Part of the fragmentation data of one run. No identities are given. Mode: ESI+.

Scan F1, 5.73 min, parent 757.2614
86.099: 2.0
125.001: 5.6
184.074: 100.0
185.078: 7.3
494.325: 1.6
502.333: 2.7
754.154: 1.9
754.177: 2.0
755.143: 2.1
755.184: 3.2

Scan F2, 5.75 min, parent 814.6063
184.073: 15.6
631.474: 3.8
755.462: 4.0
756.556: 100.0
814.609: 17.0

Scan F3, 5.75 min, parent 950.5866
184.073: 10.5
756.555: 100.0
950.587: 24.2

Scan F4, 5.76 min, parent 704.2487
86.098: 2.7
125.000: 6.2
166.065: 1.1
184.073: 100.0
185.077: 3.3
685.562: 3.3
686.561: 1.7
701.361: 2.3

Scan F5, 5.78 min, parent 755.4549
125.000: 9.0
184.073: 100.0
185.072: 13.7

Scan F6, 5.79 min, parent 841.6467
71.078: 0.9
86.096: 6.4
184.074: 8.3
198.090: 2.8
770.562: 9.5
770.586: 4.9
782.556: 9.6
783.540: 1.7
783.563: 23.4
841.639: 100.0

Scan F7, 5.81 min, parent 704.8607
86.099: 4.0
104.108: 1.1
125.000: 9.7
166.062: 1.6
184.074: 100.0
184.856: 6.3
184.969: 2.6
185.076: 43.4
503.501: 1.1
686.568: 12.3
702.346: 7.9

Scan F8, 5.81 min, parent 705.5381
86.098: 2.0
125.001: 5.0
184.074: 100.0
185.076: 34.1
186.078: 14.0
687.572: 3.3
703.349: 1.7

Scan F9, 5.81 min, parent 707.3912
125.002: 2.8
166.061: 1.6
184.074: 100.0
185.077: 47.9
186.077: 25.5
187.080: 2.6
704.568: 3.3
705.580: 11.7

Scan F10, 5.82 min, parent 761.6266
124.998: 2.1
184.074: 28.3
184.097: 1.9
186.076: 2.9
620.469: 3.8
632.914: 2.3
703.578: 100.0
761.620: 10.7

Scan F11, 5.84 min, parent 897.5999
184.073: 25.7
685.569: 1.9
703.575: 100.0
897.599: 17.0

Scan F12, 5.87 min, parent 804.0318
86.099: 1.5
125.002: 10.5
146.981: 1.1
166.064: 5.9
184.074: 100.0
184.878: 1.6
184.887: 1.3
185.078: 2.9
443.278: 2.0
502.327: 9.6
502.349: 2.5
520.337: 11.9
599.493: 2.4
621.494: 4.1
744.558: 1.9
745.482: 10.4
745.518: 1.7
745.553: 13.9
745.577: 6.0
774.050: 1.3
782.568: 53.9
782.618: 3.5
783.574: 15.4
784.550: 1.3
784.575: 5.1

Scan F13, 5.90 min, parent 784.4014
86.098: 2.3
125.001: 4.9
184.074: 100.0
185.077: 22.7
186.078: 5.4
744.558: 2.0
768.556: 2.1
781.082: 4.2
782.064: 1.7
782.112: 3.8
782.568: 4.3

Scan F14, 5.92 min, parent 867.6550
86.098: 7.7
184.072: 4.6
184.087: 3.0
198.090: 5.0
264.272: 8.4
500.309: 8.9
502.338: 8.3
503.333: 4.0
520.518: 5.1
655.901: 3.4
782.511: 2.5
796.583: 10.0
796.615: 3.8
807.479: 8.4
808.552: 3.8
808.581: 10.9
809.556: 2.1
809.579: 29.6
809.607: 1.3
809.642: 5.0
867.656: 100.0

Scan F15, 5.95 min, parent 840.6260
184.073: 16.7
653.549: 1.1
782.571: 100.0
840.616: 24.9

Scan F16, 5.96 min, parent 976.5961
184.073: 10.4
782.570: 100.0
976.600: 21.3

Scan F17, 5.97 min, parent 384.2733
79.057: 4.5
118.919: 9.4
136.933: 3.9
162.947: 28.3
173.132: 0.9
184.079: 4.1
262.254: 21.6
264.266: 4.2
375.267: 39.6
384.273: 100.0

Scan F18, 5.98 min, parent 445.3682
71.089: 2.2
139.076: 20.9
147.063: 9.5
307.297: 4.6
341.019: 14.5
385.346: 15.4
417.383: 10.7
427.353: 10.8
428.366: 16.2
429.090: 27.1
445.375: 100.0

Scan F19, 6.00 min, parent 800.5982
184.073: 100.0
478.343: 12.4
520.352: 6.5
547.534: 13.3
617.501: 14.1
623.501: 10.6
740.405: 7.7
741.494: 11.6
798.031: 16.0
798.075: 8.0

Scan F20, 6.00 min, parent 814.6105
184.074: 37.9
387.289: 1.5
475.281: 1.5
478.330: 1.5
504.351: 3.0
673.518: 10.2
754.520: 3.3
756.556: 100.0

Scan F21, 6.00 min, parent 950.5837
184.073: 14.8
756.553: 100.0
756.603: 1.1
782.574: 2.3
950.594: 34.2

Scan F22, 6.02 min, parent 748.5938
184.073: 33.8
748.594: 100.0

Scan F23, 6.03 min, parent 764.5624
184.073: 16.3
203.182: 0.6
337.276: 2.0
339.286: 0.7
568.524: 1.2
623.506: 45.3
706.543: 1.2
764.552: 100.0

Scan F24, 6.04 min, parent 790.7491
184.073: 20.8
369.351: 8.3
404.388: 2.7
649.520: 1.5
732.555: 100.0

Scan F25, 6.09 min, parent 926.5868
125.000: 2.9
184.074: 25.8
732.555: 100.0
806.574: 16.9
828.559: 1.2
926.588: 20.9

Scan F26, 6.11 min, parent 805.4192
125.001: 1.3
184.073: 100.0
185.077: 2.4
462.334: 1.2
478.321: 1.3
621.482: 7.5
622.480: 3.6
622.499: 3.4
622.538: 2.9
746.483: 14.4
782.572: 3.2
783.561: 6.7
784.579: 3.2
785.600: 4.8

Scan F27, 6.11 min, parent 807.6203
86.098: 2.4
125.000: 5.9
184.073: 100.0
185.076: 29.5
805.013: 12.5

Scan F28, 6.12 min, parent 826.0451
125.000: 9.8
166.061: 2.7
184.074: 100.0
184.895: 1.8
185.076: 34.4
187.157: 1.3
478.326: 7.0
478.361: 1.4
479.330: 7.5
496.343: 2.2
550.325: 5.0
550.347: 1.5
551.337: 3.1
661.943: 7.4
697.461: 3.5
697.922: 5.2
807.575: 77.2
826.047: 64.6

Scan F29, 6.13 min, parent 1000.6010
184.072: 10.2
806.571: 100.0
1000.601: 18.3

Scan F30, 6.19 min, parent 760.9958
86.099: 2.3
125.000: 5.1
184.074: 100.0
185.077: 30.2
186.078: 11.9
758.164: 3.0

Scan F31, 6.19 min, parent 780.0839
125.000: 12.6
166.066: 2.8
184.073: 100.0
185.077: 43.4
186.080: 22.5
758.577: 16.2
759.567: 45.0
759.583: 37.0
760.582: 11.8

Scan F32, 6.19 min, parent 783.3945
86.099: 1.8
125.000: 4.5
184.074: 100.0
185.077: 12.0
781.090: 4.3

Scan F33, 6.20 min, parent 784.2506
86.098: 2.6
125.000: 5.4
184.074: 100.0
185.076: 16.4
781.097: 3.7

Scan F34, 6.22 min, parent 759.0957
86.099: 4.3
125.000: 9.2
166.063: 1.6
184.074: 100.0
184.855: 1.3
496.341: 2.4
756.167: 5.7

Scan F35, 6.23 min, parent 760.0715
86.098: 3.1
125.000: 6.4
166.063: 1.0
184.074: 100.0
185.077: 22.6
757.165: 4.7

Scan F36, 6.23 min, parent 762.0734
86.098: 2.8
125.000: 6.7
184.074: 100.0
185.077: 42.0
186.078: 27.1
187.081: 4.0
498.357: 2.9
759.166: 2.0
759.579: 3.3

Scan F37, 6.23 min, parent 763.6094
184.073: 100.0
185.077: 81.8
186.078: 64.3
187.081: 28.3
188.082: 12.2
623.501: 16.7

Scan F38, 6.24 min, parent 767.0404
124.997: 1.7
184.074: 41.4
623.503: 23.0
623.561: 4.8
624.512: 7.6
625.514: 83.4
626.519: 1.9
758.572: 100.0

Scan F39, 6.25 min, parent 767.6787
175.137: 1.2
184.074: 51.3
185.076: 5.9
624.509: 18.9
625.515: 18.2
626.518: 100.0
758.572: 60.3
759.576: 63.7
762.119: 1.3
765.175: 2.2

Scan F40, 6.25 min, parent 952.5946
184.074: 12.7
758.572: 100.0
952.603: 15.4

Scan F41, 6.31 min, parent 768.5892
125.000: 1.1
184.074: 33.9
253.255: 1.1
327.289: 3.4
579.534: 100.0
709.486: 2.3
751.537: 3.5
751.556: 2.0
758.571: 6.2
766.156: 1.7
768.587: 86.3

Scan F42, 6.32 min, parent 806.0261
184.073: 100.0
184.101: 6.7
185.074: 5.9
622.493: 20.4
622.517: 8.2
623.482: 16.4
746.467: 8.9
747.481: 9.0
747.508: 17.9
747.568: 13.4
784.580: 27.5
785.578: 23.0
785.611: 32.1
786.602: 43.6

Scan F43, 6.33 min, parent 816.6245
86.102: 1.5
125.001: 3.0
184.073: 81.3
185.076: 4.4
185.093: 1.4
502.323: 3.0
504.346: 2.9
505.346: 2.0
526.337: 1.4
527.328: 1.6
758.573: 100.0
809.573: 9.9
809.645: 2.1
814.005: 1.7

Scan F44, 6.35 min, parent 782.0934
86.097: 2.6
124.999: 1.6
184.072: 100.0
185.076: 12.6
722.478: 8.6
736.461: 3.9
780.096: 11.9

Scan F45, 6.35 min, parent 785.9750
86.098: 3.3
125.000: 8.4
166.062: 1.5
184.073: 100.0
185.075: 30.4
522.356: 1.0
523.358: 1.4
602.523: 1.1
783.101: 9.2

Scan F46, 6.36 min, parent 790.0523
87.101: 1.9
125.000: 1.1
127.002: 2.3
184.073: 100.0
185.076: 34.6
186.076: 21.9
187.080: 5.6
649.515: 32.6
787.592: 8.6
787.622: 5.8
787.647: 8.6

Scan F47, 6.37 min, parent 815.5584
184.074: 14.8
478.323: 1.2
502.330: 8.3
504.345: 15.4
526.337: 12.8
601.531: 2.7
625.521: 4.2
674.421: 5.8
714.859: 5.9
755.468: 16.8
815.568: 100.0

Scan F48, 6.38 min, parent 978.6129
184.073: 11.6
784.587: 100.0
978.614: 17.0

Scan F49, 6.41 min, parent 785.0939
86.099: 3.1
125.001: 7.0
166.063: 1.2
184.074: 100.0
496.341: 1.4
782.099: 5.1

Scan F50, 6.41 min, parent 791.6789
125.000: 2.9
184.073: 70.3
185.077: 10.0
550.328: 2.6
551.342: 2.9
649.525: 11.6
650.524: 100.0
732.521: 5.2
789.062: 2.4
789.102: 4.9

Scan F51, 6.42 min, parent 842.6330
124.998: 1.2
184.073: 21.1
783.508: 1.4
784.589: 100.0
842.634: 27.1

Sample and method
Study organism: Homo sapiens/Rattus norvegicus
Method: QTOF positive mode
Dataset: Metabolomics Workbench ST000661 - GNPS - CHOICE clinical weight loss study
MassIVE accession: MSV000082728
